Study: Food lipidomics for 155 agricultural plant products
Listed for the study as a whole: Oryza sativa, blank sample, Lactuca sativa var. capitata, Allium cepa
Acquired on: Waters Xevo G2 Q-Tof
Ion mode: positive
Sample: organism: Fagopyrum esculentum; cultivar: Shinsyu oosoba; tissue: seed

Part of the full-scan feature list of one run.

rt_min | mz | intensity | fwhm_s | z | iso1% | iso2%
1.17 | 302.2018 | 8.2e2 | 1 | - | - | -
1.17 | 283.1526 | 7.0e2 | 3 | - | - | -
1.17 | 300.1751 | 6.1e2 | 3 | - | - | -
1.18 | 195.1395 | 1.1e3 | 4 | - | - | -
1.18 | 267.1541 | 9.2e2 | 4 | - | - | -
1.18 | 280.1630 | 7.3e2 | 3 | - | - | -
1.18 | 269.1793 | 6.1e2 | 3 | - | - | -
1.18 | 230.1444 | 9.8e2 | 2 | - | - | -
1.18 | 179.1068 | 6.4e2 | 5 | - | - | -
1.18 | 209.1566 | 6.3e2 | 2 | - | - | -
1.18 | 272.1538 | 8.5e2 | 2 | - | - | -
1.18 | 285.1733 | 7.3e2 | 2 | - | - | -
1.18 | 258.1717 | 6.5e2 | 2 | - | - | -
1.19 | 139.0441 | 8.4e2 | 2 | - | - | -
1.19 | 187.0955 | 8.3e2 | 3 | - | - | -
1.19 | 211.0942 | 6.7e2 | 2 | - | - | -
1.19 | 251.1856 | 1.3e3 | 2 | - | - | -
1.19 | 257.2079 | 7.0e2 | 2 | - | - | -
1.19 | 151.1112 | 6.6e2 | 4 | - | - | -
1.19 | 273.1647 | 6.5e2 | 2 | - | - | -
1.20 | 141.0920 | 1.0e3 | 8 | - | - | -
1.20 | 201.1106 | 8.4e2 | 2 | - | - | -
1.20 | 129.1048 | 7.2e2 | 4 | - | - | -
1.20 | 257.1399 | 6.1e2 | 3 | - | - | -
1.20 | 255.1595 | 1.6e3 | 7 | - | - | -
1.20 | 213.1124 | 1.3e3 | 6 | - | - | -
1.20 | 246.1753 | 1.0e3 | 4 | - | - | -
1.20 | 213.1494 | 7.3e2 | 2 | - | - | -
1.20 | 165.0920 | 6.3e2 | 8 | - | - | -
1.21 | 260.1465 | 1.1e3 | 2 | - | - | -
1.21 | 209.1219 | 9.0e2 | 2 | - | - | -
1.21 | 195.1244 | 8.3e2 | 3 | - | - | -
1.21 | 139.0558 | 6.1e2 | 9 | - | - | -
1.21 | 171.1504 | 1.3e3 | 36 | - | - | -
1.21 | 260.1513 | 1.1e3 | 3 | - | - | -
1.21 | 255.1230 | 9.9e2 | 2 | - | - | -
1.21 | 181.1263 | 7.6e2 | 3 | - | - | -
1.21 | 297.2443 | 6.0e2 | 3 | - | - | -
1.21 | 300.1885 | 6.0e2 | 2 | - | - | -
1.22 | 209.1183 | 1.0e3 | 6 | - | - | -
1.22 | 211.1733 | 7.6e2 | 2 | - | - | -
1.22 | 201.1166 | 6.1e2 | 5 | - | - | -
1.22 | 170.0893 | 6.0e2 | 5 | - | - | -
1.22 | 185.1198 | 1.2e3 | 1 | - | - | -
1.22 | 239.1297 | 1.1e3 | 9 | - | - | -
1.22 | 269.1412 | 9.4e2 | 12 | - | - | -
1.22 | 225.1889 | 8.0e2 | 2 | - | - | -
1.22 | 318.2002 | 7.3e2 | 2 | - | - | -
1.22 | 149.1328 | 6.2e2 | 2 | - | - | -
1.23 | 139.0500 | 1.5e3 | 1 | - | - | -
1.23 | 267.1597 | 8.5e2 | 4 | - | - | -
1.23 | 113.0615 | 7.7e2 | 6 | - | - | -
1.23 | 227.2042 | 7.6e2 | 7 | - | - | -
1.23 | 153.0959 | 7.2e2 | 7 | - | - | -
1.23 | 223.1305 | 6.7e2 | 2 | - | - | -
1.23 | 239.1246 | 6.6e2 | 3 | - | - | -
1.23 | 391.2872 | 6.1e2 | 3 | - | - | -
1.23 | 277.2131 | 1.6e3 | 5 | - | - | -
1.24 | 215.1217 | 9.8e2 | 3 | - | - | -
1.24 | 225.1503 | 7.0e2 | 9 | - | - | -
1.24 | 111.0814 | 6.5e2 | 18 | - | - | -
1.24 | 243.1245 | 6.5e2 | 3 | - | - | -
1.24 | 101.0621 | 6.3e2 | 3 | - | - | -
1.24 | 190.9595 | 1.5e3 | 22 | - | - | -
1.24 | 271.1526 | 1.0e3 | 4 | - | - | -
1.24 | 253.1807 | 7.6e2 | 3 | - | - | -
1.24 | 239.1643 | 6.1e2 | 6 | - | - | -
1.25 | 283.1584 | 8.5e2 | 7 | - | - | -
1.25 | 211.0974 | 8.3e2 | 7 | - | - | -
1.25 | 271.1917 | 7.5e2 | 11 | - | - | -
1.25 | 185.0807 | 7.3e2 | 2 | - | - | -
1.25 | 179.1105 | 6.7e2 | 5 | - | - | -
1.25 | 269.1732 | 6.1e2 | 4 | - | - | -
1.26 | 241.1459 | 9.5e2 | 9 | - | - | -
1.26 | 316.2454 | 9.5e2 | 3 | - | - | -
1.26 | 193.1257 | 8.0e2 | 7 | - | - | -
1.26 | 301.1416 | 7.1e2 | 8 | - | - | -
1.26 | 155.0762 | 6.9e2 | 3 | - | - | -
1.26 | 251.1295 | 6.2e2 | 12 | - | - | -
1.27 | 227.2010 | 1.3e3 | 15 | - | - | -
1.27 | 260.1471 | 1.2e3 | 7 | - | - | -
1.27 | 388.2519 | 9.5e2 | 3 | - | - | -
1.27 | 262.1596 | 9.2e2 | 6 | - | - | -
1.27 | 288.1766 | 7.9e2 | 3 | - | - | -
1.27 | 115.0805 | 7.3e2 | 3 | - | - | -
1.27 | 255.1178 | 7.0e2 | 3 | - | - | -
1.28 | 311.2947 | 1.0e3 | 10 | - | - | -
1.28 | 199.1710 | 6.6e2 | 9 | - | - | -
1.30 | 267.1723 | 1.6e3 | 6 | - | - | -
1.30 | 201.1108 | 1.6e3 | 9 | - | - | -
1.30 | 318.1885 | 8.3e2 | 6 | - | - | -
1.30 | 187.0969 | 7.0e2 | 4 | - | - | -
1.30 | 245.1382 | 6.7e2 | 7 | - | - | -
1.32 | 259.1910 | 1.6e3 | 5 | - | - | -
1.32 | 281.2470 | 1.2e3 | 7 | - | - | -
1.32 | 185.1182 | 1.0e3 | 8 | - | - | -
1.32 | 237.1089 | 6.2e2 | 4 | - | - | -
1.32 | 183.1398 | 6.0e2 | 15 | - | - | -
1.35 | 139.1095 | 9.0e2 | 4 | - | - | -
1.35 | 134.1192 | 6.9e2 | 7 | - | - | -
1.36 | 253.1433 | 1.4e3 | 14 | - | - | -
1.36 | 199.0984 | 8.3e2 | 8 | - | - | -
1.37 | 229.1439 | 1.8e3 | 11 | - | - | -
1.37 | 209.1173 | 1.1e3 | 6 | - | - | -
1.37 | 225.1062 | 8.5e2 | 4 | - | - | -
1.37 | 195.1233 | 8.3e2 | 4 | - | - | -
1.37 | 301.1329 | 6.5e2 | 4 | - | - | -
1.38 | 245.1428 | 1.1e3 | 2 | - | - | -
1.38 | 197.1546 | 9.3e2 | 5 | - | - | -
1.38 | 287.2222 | 7.4e2 | 4 | - | - | -
1.39 | 244.1560 | 1.2e3 | 12 | - | - | -
1.39 | 199.1692 | 6.7e2 | 7 | - | - | -
1.39 | 231.1481 | 6.2e2 | 3 | - | - | -
1.40 | 255.1587 | 1.3e3 | 24 | - | - | -
1.40 | 137.0972 | 8.4e2 | 6 | - | - | -
1.40 | 195.1396 | 1.4e3 | 3 | - | - | -
1.40 | 251.1832 | 1.0e3 | 3 | - | - | -
1.40 | 213.1503 | 8.5e2 | 9 | - | - | -
1.41 | 211.0936 | 9.9e2 | 4 | - | - | -
1.41 | 109.1009 | 8.7e2 | 2 | - | - | -
1.41 | 113.0602 | 6.4e2 | 3 | - | - | -
1.41 | 519.3347 | 9.9e2 | 1 | - | - | -
1.41 | 187.0961 | 7.6e2 | 4 | - | - | -
1.42 | 262.1701 | 1.0e3 | 5 | - | - | -
1.42 | 275.2598 | 7.7e2 | 2 | - | - | -
1.42 | 300.2911 | 1.4e3 | 3 | - | - | -
1.42 | 195.1063 | 9.9e2 | 3 | - | - | -
1.42 | 259.1214 | 9.0e2 | 2 | - | - | -
1.42 | 183.1342 | 7.1e2 | 9 | - | - | -
1.42 | 271.2259 | 6.8e2 | 1 | - | - | -
1.42 | 139.0439 | 8.1e2 | 1 | - | - | -
1.42 | 241.1439 | 8.0e2 | 1 | - | - | -
1.42 | 282.2214 | 6.0e2 | 2 | - | - | -
1.43 | 153.0927 | 9.6e2 | 22 | - | - | -
1.43 | 288.1781 | 8.5e2 | 11 | - | - | -
1.43 | 283.1518 | 8.1e2 | 1 | - | - | -
1.43 | 187.1033 | 6.6e2 | 2 | - | - | -
1.44 | 209.1184 | 1.2e3 | 4 | - | - | -
1.44 | 253.1817 | 8.0e2 | 5 | - | - | -
1.44 | 213.1523 | 7.6e2 | 2 | - | - | -
1.44 | 197.1185 | 1.3e3 | 6 | - | - | -
1.44 | 251.1270 | 1.1e3 | 3 | - | - | -
1.44 | 391.2833 | 9.3e2 | 8 | - | - | -
1.44 | 276.1494 | 8.1e2 | 2 | - | - | -
1.44 | 290.1545 | 6.8e2 | 2 | - | - | -
1.45 | 195.1312 | 1.4e3 | 4 | - | - | -
1.45 | 311.2943 | 1.1e3 | 2 | - | - | -
1.45 | 239.1278 | 1.1e3 | 4 | - | - | -
1.45 | 193.1468 | 8.9e2 | 3 | - | - | -
1.45 | 237.1446 | 6.9e2 | 2 | - | - | -
1.45 | 170.1295 | 1.6e3 | 17 | - | - | -
1.45 | 229.1391 | 1.2e3 | 2 | - | - | -
1.45 | 245.1337 | 8.6e2 | 4 | - | - | -
1.45 | 272.1492 | 6.7e2 | 2 | - | - | -
1.45 | 255.1276 | 6.0e2 | 2 | - | - | -
1.45 | 237.1490 | 6.4e2 | 5 | - | - | -
1.46 | 209.1170 | 1.0e3 | 3 | - | - | -
1.46 | 241.2124 | 7.4e2 | 2 | - | - | -
1.46 | 213.1485 | 6.9e2 | 2 | - | - | -
1.46 | 129.1074 | 6.9e2 | 2 | - | - | -
1.46 | 251.1899 | 6.0e2 | 2 | - | - | -
1.46 | 317.2057 | 8.8e2 | 2 | - | - | -
1.47 | 247.2285 | 1.0e3 | 2 | - | - | -
1.47 | 223.1351 | 7.2e2 | 2 | - | - | -
1.47 | 229.1040 | 6.8e2 | 1 | - | - | -
1.47 | 199.0965 | 8.2e2 | 4 | - | - | -
1.47 | 275.2552 | 7.1e2 | 2 | - | - | -
1.47 | 213.1825 | 7.0e2 | 2 | - | - | -
1.48 | 269.2474 | 1.9e3 | 15 | - | - | -
1.48 | 188.9592 | 1.5e3 | 20 | - | - | -
1.48 | 185.1181 | 1.2e3 | 4 | - | - | -
1.48 | 225.1140 | 9.5e2 | 5 | - | - | -
1.48 | 244.1572 | 9.1e2 | 2 | - | - | -
1.48 | 274.1745 | 7.5e2 | 5 | - | - | -
1.48 | 139.1106 | 6.8e2 | 3 | - | - | -
1.48 | 143.0710 | 6.0e2 | 3 | - | - | -
1.48 | 260.1499 | 1.5e3 | 13 | - | - | -
1.48 | 190.9567 | 1.3e3 | 8 | - | - | -
1.48 | 193.1231 | 9.7e2 | 7 | - | - | -
1.48 | 195.1017 | 7.0e2 | 11 | - | - | -
1.48 | 181.1237 | 6.2e2 | 6 | - | - | -
1.49 | 311.2987 | 1.5e3 | 5 | - | - | -
1.49 | 272.1510 | 8.2e2 | 5 | - | - | -
1.49 | 335.1945 | 7.3e2 | 3 | - | - | -
1.49 | 317.2106 | 1.0e3 | 6 | - | - | -
1.49 | 141.0922 | 9.5e2 | 6 | - | - | -
1.49 | 265.1452 | 8.8e2 | 2 | - | - | -
1.49 | 169.1249 | 8.6e2 | 2 | - | - | -
1.49 | 262.1648 | 8.3e2 | 14 | - | - | -
1.50 | 276.1443 | 1.3e3 | 2 | - | - | -
1.50 | 246.1700 | 1.1e3 | 28 | - | - | -
1.50 | 241.1458 | 1.0e3 | 3 | - | - | -
1.50 | 285.1706 | 7.5e2 | 5 | - | - | -
1.52 | 197.1549 | 8.6e2 | 19 | - | - | -
1.52 | 181.0855 | 6.8e2 | 3 | - | - | -
1.52 | 199.1000 | 6.7e2 | 4 | - | - | -
1.52 | 316.2784 | 6.4e2 | 2 | - | - | -
1.52 | 170.1323 | 1.5e3 | 5 | - | - | -
1.52 | 304.1772 | 8.4e2 | 5 | - | - | -
1.52 | 243.1180 | 8.3e2 | 3 | - | - | -
1.52 | 274.1639 | 7.1e2 | 7 | - | - | -
1.52 | 418.3005 | 6.7e2 | 4 | - | - | -
1.52 | 183.1400 | 6.1e2 | 4 | - | - | -
1.52 | 213.1467 | 6.1e2 | 3 | - | - | -
1.53 | 267.1521 | 9.8e2 | 3 | - | - | -
1.53 | 246.1339 | 7.8e2 | 3 | - | - | -
1.53 | 489.3418 | 6.9e2 | 3 | - | - | -
1.53 | 228.1966 | 1.7e3 | 7 | - | - | -
1.53 | 246.1722 | 9.9e2 | 12 | - | - | -
1.53 | 197.1228 | 7.3e2 | 2 | - | - | -
1.53 | 318.1950 | 6.9e2 | 5 | - | - | -
1.54 | 297.2469 | 1.2e3 | 3 | - | - | -
1.54 | 304.1804 | 6.4e2 | 3 | - | - | -
1.54 | 111.0788 | 7.3e2 | 7 | - | - | -
1.54 | 288.1843 | 7.3e2 | 1 | - | - | -
1.54 | 269.1422 | 7.2e2 | 3 | - | - | -
1.54 | 151.0977 | 7.0e2 | 9 | - | - | -
1.55 | 296.2297 | 1.2e3 | 5 | - | - | -
1.55 | 251.1297 | 6.3e2 | 2 | - | - | -
1.55 | 129.1024 | 1.5e3 | 2 | - | - | -
1.55 | 227.2015 | 1.1e3 | 5 | - | - | -
1.55 | 195.1386 | 7.9e2 | 2 | - | - | -
1.55 | 269.1742 | 6.4e2 | 2 | - | - | -
1.55 | 113.0596 | 6.3e2 | 2 | - | - | -
1.56 | 255.1231 | 8.0e2 | 3 | - | - | -
1.56 | 125.0632 | 7.4e2 | 2 | - | - | -
1.56 | 155.1084 | 1.6e3 | 24 | - | - | -
1.56 | 228.1999 | 1.3e3 | 6 | - | - | -
1.56 | 223.1352 | 8.2e2 | 3 | - | - | -
1.56 | 239.1654 | 6.7e2 | 2 | - | - | -
1.56 | 249.1453 | 6.7e2 | 3 | - | - | -
1.57 | 243.1210 | 9.1e2 | 2 | - | - | -
1.57 | 283.1526 | 8.1e2 | 1 | - | - | -
1.57 | 283.1872 | 7.3e2 | 2 | - | - | -
1.57 | 362.2208 | 6.3e2 | 3 | - | - | -
1.57 | 157.0893 | 1.1e3 | 3 | - | - | -
1.58 | 280.1626 | 1.3e3 | 8 | - | - | -
1.58 | 171.1503 | 1.2e3 | 6 | - | - | -
1.58 | 137.0985 | 9.8e2 | 9 | - | - | -
1.58 | 281.2471 | 8.1e2 | 3 | - | - | -
1.58 | 185.0783 | 7.2e2 | 5 | - | - | -
1.58 | 482.4030 | 6.9e2 | 5 | - | - | -
1.58 | 139.0780 | 6.3e2 | 10 | - | - | -
1.58 | 237.1463 | 6.3e2 | 13 | - | - | -
1.59 | 251.1640 | 8.3e2 | 5 | - | - | -
1.59 | 328.2870 | 7.9e2 | 3 | - | - | -
1.59 | 141.0888 | 7.6e2 | 8 | - | - | -
1.59 | 195.0977 | 6.2e2 | 6 | - | - | -
1.60 | 317.2068 | 8.7e2 | 4 | - | - | -
1.60 | 165.0931 | 7.0e2 | 5 | - | - | -
1.60 | 261.2453 | 6.8e2 | 6 | - | - | -
1.61 | 190.9595 | 1.3e3 | 15 | - | - | -
1.61 | 243.1265 | 7.9e2 | 4 | - | - | -
1.61 | 269.1372 | 7.5e2 | 8 | - | - | -
1.61 | 225.1465 | 7.3e2 | 3 | - | - | -
1.62 | 213.1137 | 1.4e3 | 23 | - | - | -
1.62 | 245.1345 | 1.0e3 | 4 | - | - | -
1.62 | 213.1521 | 9.2e2 | 11 | - | - | -
1.62 | 255.2368 | 7.7e2 | 5 | - | - | -
1.62 | 179.1095 | 6.9e2 | 6 | - | - | -
1.64 | 225.1131 | 1.2e3 | 13 | - | - | -
1.64 | 318.1942 | 6.2e2 | 6 | - | - | -
1.65 | 155.1035 | 1.6e3 | 5 | - | - | -
1.65 | 199.0999 | 7.1e2 | 3 | - | - | -
1.66 | 239.1301 | 1.1e3 | 9 | - | - | -
1.66 | 248.1482 | 9.3e2 | 5 | - | - | -
1.66 | 403.2253 | 8.8e2 | 3 | - | - | -
1.66 | 304.2984 | 6.2e2 | 4 | - | - | -
1.67 | 213.1462 | 1.1e3 | 3 | - | - | -
1.67 | 262.1612 | 7.9e2 | 7 | - | - | -
1.68 | 288.1818 | 8.6e2 | 12 | - | - | -
1.69 | 187.0982 | 7.3e2 | 15 | - | - | -
1.69 | 298.2730 | 6.4e2 | 4 | - | - | -
1.69 | 199.1703 | 1.1e3 | 10 | - | - | -
1.69 | 403.2338 | 1.0e3 | 11 | - | - | -
1.69 | 185.1221 | 7.3e2 | 2 | - | - | -
1.70 | 543.3204 | 1.4e3 | 3 | - | - | -
1.70 | 251.1248 | 1.1e3 | 4 | - | - | -
1.70 | 243.1255 | 9.4e2 | 4 | - | - | -
1.71 | 123.1165 | 7.7e2 | 5 | - | - | -
1.72 | 538.3458 | 1.2e3 | 4 | 1 | 54 | -
1.72 | 255.1209 | 1.2e3 | 4 | - | - | -
1.72 | 275.2496 | 7.0e2 | 6 | - | - | -
1.73 | 500.2718 | 1.0e3 | 5 | - | - | -
1.73 | 195.1388 | 8.7e2 | 7 | - | - | -
1.73 | 237.1840 | 8.6e2 | 3 | - | - | -
1.73 | 246.1692 | 8.3e2 | 10 | - | - | -
1.73 | 316.2796 | 6.6e2 | 3 | - | - | -
1.75 | 260.1523 | 1.6e3 | 7 | - | - | -
1.75 | 274.1642 | 8.5e2 | 7 | - | - | -
1.75 | 223.1412 | 7.5e2 | 4 | - | - | -
1.75 | 241.1067 | 6.2e2 | 5 | - | - | -
1.76 | 209.1188 | 1.1e3 | 15 | - | - | -
1.76 | 281.2459 | 9.3e2 | 8 | - | - | -
1.76 | 139.0525 | 8.6e2 | 10 | - | - | -
1.76 | 187.1322 | 7.5e2 | 4 | - | - | -
1.76 | 185.0809 | 7.4e2 | 5 | - | - | -
1.76 | 193.1252 | 7.0e2 | 7 | - | - | -
1.76 | 321.2417 | 7.0e2 | 4 | - | - | -
1.76 | 228.2333 | 6.3e2 | 5 | - | - | -
1.77 | 153.0890 | 1.1e3 | 4 | - | - | -
1.77 | 157.0904 | 8.6e2 | 7 | - | - | -
1.77 | 391.2857 | 8.2e2 | 15 | - | - | -
1.77 | 215.1270 | 7.3e2 | 3 | - | - | -
1.77 | 299.1831 | 6.7e2 | 4 | - | - | -
1.77 | 319.2237 | 1.5e3 | 5 | - | - | -
1.77 | 239.1303 | 1.1e3 | 3 | - | - | -
1.77 | 171.1383 | 9.4e2 | 3 | - | - | -
1.77 | 253.1447 | 6.6e2 | 8 | - | - | -
1.77 | 193.1438 | 6.4e2 | 5 | - | - | -
1.78 | 123.0817 | 1.3e3 | 3 | - | - | -
1.78 | 197.1571 | 8.6e2 | 4 | - | - | -
1.78 | 301.1669 | 7.8e2 | 5 | - | - | -
1.78 | 223.1318 | 7.0e2 | 2 | - | - | -
1.78 | 269.1786 | 8.9e2 | 2 | - | - | -
1.78 | 280.1655 | 8.3e2 | 2 | - | - | -
1.78 | 255.1249 | 8.0e2 | 2 | - | - | -
1.78 | 265.1445 | 7.9e2 | 6 | - | - | -
1.78 | 628.3512 | 7.8e2 | 4 | - | - | -
1.78 | 185.0761 | 6.3e2 | 2 | - | - | -
1.78 | 229.1087 | 6.3e2 | 5 | - | - | -
1.78 | 304.1741 | 6.0e2 | 2 | - | - | -
1.79 | 251.1860 | 9.6e2 | 3 | - | - | -
1.79 | 134.1186 | 7.6e2 | 2 | - | - | -
1.79 | 289.2368 | 1.7e3 | 3 | 1 | 26 | -
1.79 | 201.1133 | 1.4e3 | 4 | - | - | -
1.79 | 319.2286 | 1.4e3 | 2 | - | - | -
1.79 | 171.1032 | 1.3e3 | 9 | - | - | -
1.79 | 190.9566 | 1.2e3 | 3 | - | - | -
1.79 | 335.2020 | 9.2e2 | 3 | - | - | -
1.79 | 271.1489 | 8.4e2 | 3 | - | - | -
1.79 | 139.0496 | 7.5e2 | 2 | - | - | -
1.79 | 272.1497 | 7.5e2 | 2 | - | - | -
1.79 | 183.1365 | 7.6e2 | 7 | - | - | -
1.79 | 271.2269 | 7.2e2 | 3 | - | - | -
1.79 | 185.0857 | 6.7e2 | 3 | - | - | -
1.80 | 244.1551 | 1.2e3 | 3 | - | - | -
1.80 | 225.1115 | 1.1e3 | 3 | - | - | -
1.80 | 227.2011 | 8.3e2 | 6 | - | - | -
1.80 | 267.1443 | 7.8e2 | 3 | - | - | -
1.80 | 185.1191 | 1.0e3 | 3 | - | - | -
1.80 | 339.2913 | 8.2e2 | 3 | - | - | -
1.80 | 425.2892 | 6.8e2 | 4 | - | - | -
1.80 | 169.1240 | 6.7e2 | 9 | - | - | -
1.81 | 213.1132 | 1.3e3 | 25 | - | - | -
1.81 | 245.1379 | 1.1e3 | 4 | - | - | -
1.81 | 241.1430 | 9.2e2 | 13 | - | - | -
1.81 | 197.1115 | 6.8e2 | 2 | - | - | -
1.81 | 193.1532 | 9.2e2 | 2 | - | - | -
1.81 | 269.1733 | 6.9e2 | 3 | - | - | -
1.81 | 287.2111 | 6.4e2 | 2 | - | - | -
1.81 | 299.2563 | 6.1e2 | 5 | - | - | -
1.81 | 199.1354 | 6.1e2 | 8 | - | - | -
1.82 | 255.1614 | 1.4e3 | 6 | - | - | -
1.82 | 157.0864 | 1.4e3 | 18 | - | - | -
1.82 | 211.0975 | 1.1e3 | 3 | - | - | -
1.82 | 322.2766 | 8.8e2 | 4 | - | - | -
1.82 | 438.3712 | 7.6e2 | 4 | - | - | -
1.82 | 209.1163 | 1.1e3 | 2 | - | - | -
1.82 | 297.1727 | 6.2e2 | 4 | - | - | -
1.83 | 318.1937 | 8.0e2 | 2 | - | - | -
1.83 | 187.0992 | 7.8e2 | 3 | - | - | -
1.83 | 130.1600 | 6.4e2 | 3 | - | - | -
1.83 | 526.4298 | 6.4e2 | 6 | - | - | -
1.83 | 167.1074 | 1.2e3 | 12 | - | - | -
1.83 | 614.4793 | 9.5e2 | 2 | - | - | -
1.83 | 243.1225 | 8.2e2 | 15 | - | - | -
1.83 | 275.2532 | 7.2e2 | 4 | - | - | -
1.83 | 111.0821 | 6.7e2 | 7 | - | - | -
1.83 | 223.1344 | 6.0e2 | 3 | - | - | -
1.83 | 181.1220 | 1.0e3 | 2 | - | - | -
1.83 | 225.1127 | 8.8e2 | 8 | - | - | -
1.84 | 255.2303 | 8.3e2 | 2 | - | - | -
1.84 | 304.1794 | 7.0e2 | 2 | - | - | -
1.84 | 521.3338 | 6.1e2 | 2 | - | - | -
1.84 | 623.3908 | 1.6e3 | 4 | - | - | -
1.84 | 228.1996 | 1.4e3 | 4 | - | - | -
1.84 | 251.1806 | 1.4e3 | 2 | - | - | -
1.84 | 269.1384 | 1.0e3 | 5 | - | - | -
1.84 | 139.0743 | 8.6e2 | 2 | - | - | -
1.84 | 195.1046 | 8.3e2 | 2 | - | - | -
1.85 | 188.9593 | 1.5e3 | 36 | - | - | -
1.85 | 139.0489 | 1.1e3 | 3 | - | - | -
1.85 | 628.3314 | 9.3e2 | 3 | - | - | -
1.85 | 149.9361 | 1.3e3 | 2 | - | - | -
1.85 | 185.1172 | 1.1e3 | 3 | - | - | -
1.85 | 392.2863 | 8.2e2 | 2 | - | - | -
1.85 | 199.1716 | 7.5e2 | 2 | - | - | -
1.85 | 109.1010 | 6.7e2 | 2 | - | - | -
1.85 | 243.1270 | 6.1e2 | 3 | - | - | -
1.86 | 253.1461 | 1.1e3 | 5 | - | - | -
1.86 | 244.1543 | 9.1e2 | 3 | - | - | -
1.86 | 262.1644 | 8.7e2 | 10 | - | - | -
1.86 | 275.2576 | 8.3e2 | 9 | - | - | -
1.86 | 269.2347 | 6.9e2 | 3 | - | - | -
1.86 | 129.0970 | 1.2e3 | 3 | - | - | -
1.86 | 141.0920 | 1.2e3 | 13 | - | - | -
1.86 | 255.1221 | 1.1e3 | 1 | - | - | -
1.86 | 403.2341 | 6.7e2 | 9 | - | - | -
1.86 | 244.1592 | 9.6e2 | 2 | - | - | -
